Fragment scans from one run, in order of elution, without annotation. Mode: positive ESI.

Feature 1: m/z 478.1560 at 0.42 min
1) '127.040','6'
2) '148.044','7'
3) '156.072','6'
4) '166.050','21'
5) '178.053','8'
6) '202.048','5'
7) '208.065','17'
8) '244.061','12'
9) '262.075','23'
10) '280.080','44'
11) '298.094','100'
12) '299.097','24'
13) '441.100','12'
14) '459.109','18'
15) '461.111','6'

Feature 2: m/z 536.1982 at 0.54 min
1) '85.029','4'
2) '97.032','3'
3) '127.040','4'
4) '143.073','4'
5) '148.040','3'
6) '160.041','3'
7) '166.051','19'
8) '178.051','6'
9) '190.051','5'
10) '202.049','4'
11) '208.061','7'
12) '232.060','3'
13) '244.060','4'
14) '262.074','9'
15) '280.083','24'
16) '281.086','4'
17) '298.093','100'
18) '299.097','18'

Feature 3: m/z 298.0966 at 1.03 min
1) '135.033','12'
2) '136.063','100'
3) '137.063','5'
4) '148.040','60'
5) '154.047','6'
6) '160.040','5'
7) '166.051','19'
8) '167.055','6'

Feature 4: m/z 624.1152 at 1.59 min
1) '331.956','1'
2) '393.971','2'
3) '413.977','1'
4) '415.974','1'
5) '455.989','2'
6) '475.994','3'
7) '477.990','4'
8) '540.007','10'
9) '541.011','1'
10) '558.017','4'
11) '622.030','100'

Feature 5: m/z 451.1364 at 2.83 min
1) '136.080','5'
2) '153.044','5'
3) '154.052','5'
4) '162.056','31'
5) '163.054','5'
6) '164.033','12'
7) '166.050','6'
8) '174.062','5'
9) '180.067','42'
10) '181.068','7'
11) '208.062','5'
12) '216.066','15'
13) '234.078','43'
14) '252.087','80'
15) '253.091','4'
16) '270.098','100'
17) '271.102','6'
18) '451.132','5'

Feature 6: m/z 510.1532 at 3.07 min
1) '457.100','8'
2) '458.101','5'
3) '472.111','8'
4) '474.133','86'
5) '475.124','28'
6) '476.121','9'
7) '491.117','7'
8) '492.140','100'
9) '493.133','38'
10) '494.136','9'
11) '510.150','49'

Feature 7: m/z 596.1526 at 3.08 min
1) '204.030','10'
2) '213.161','6'
3) '234.074','5'
4) '260.058','11'
5) '262.072','19'
6) '280.082','70'
7) '281.086','16'
8) '296.192','6'
9) '317.080','6'
10) '377.079','6'
11) '395.087','19'
12) '407.086','21'
13) '413.099','9'
14) '425.099','100'
15) '426.100','22'
16) '443.110','88'
17) '444.113','14'
18) '578.129','7'

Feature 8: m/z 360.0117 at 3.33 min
1) '106.066','4'
2) '120.082','3'
3) '134.061','13'
4) '136.036','3'
5) '162.056','100'
6) '163.060','12'
7) '180.066','58'
8) '181.072','6'

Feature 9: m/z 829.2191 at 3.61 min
1) '226.072','5'
2) '395.091','4'
3) '397.103','20'
4) '398.104','5'
5) '413.103','4'
6) '415.112','100'
7) '416.118','26'
8) '417.119','4'
9) '493.128','17'
10) '494.126','5'
11) '646.172','5'
12) '658.161','11'
13) '659.183','5'
14) '676.177','32'
15) '677.181','14'
16) '678.186','8'
17) '827.207','7'
18) '829.213','23'

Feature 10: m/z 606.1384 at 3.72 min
1) '343.165','10'
2) '490.102','12'
3) '492.083','20'
4) '508.115','17'
5) '510.093','50'
6) '511.099','12'
7) '526.127','25'
8) '528.105','79'
9) '529.108','26'
10) '544.136','10'
11) '546.114','52'
12) '547.118','20'
13) '552.100','12'
14) '570.114','38'
15) '571.121','14'
16) '588.126','100'
17) '589.127','31'
18) '606.136','83'

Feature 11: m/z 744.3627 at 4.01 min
1) '124.078','4'
2) '180.103','100'
3) '181.104','11'
4) '303.171','73'
5) '304.175','19'
6) '305.114','3'
7) '317.117','15'
8) '318.112','4'
9) '442.197','5'
10) '443.199','3'
11) '444.215','3'

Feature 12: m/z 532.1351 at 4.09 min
1) '180.105','3'
2) '422.109','3'
3) '450.112','3'
4) '478.104','46'
5) '479.107','15'
6) '480.111','5'
7) '496.114','93'
8) '497.118','31'
9) '498.122','11'
10) '512.108','3'
11) '514.124','100'
12) '515.129','32'
13) '516.131','9'
14) '532.134','41'

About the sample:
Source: Homo sapiens
Mass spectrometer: impact
Treatment: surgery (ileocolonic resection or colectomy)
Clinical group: ulcerative colitis
Material: feces
Data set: SEED Grants - IBD Fecal
Tags: GNPS, IBD, Fecal, Metabolomics
MassIVE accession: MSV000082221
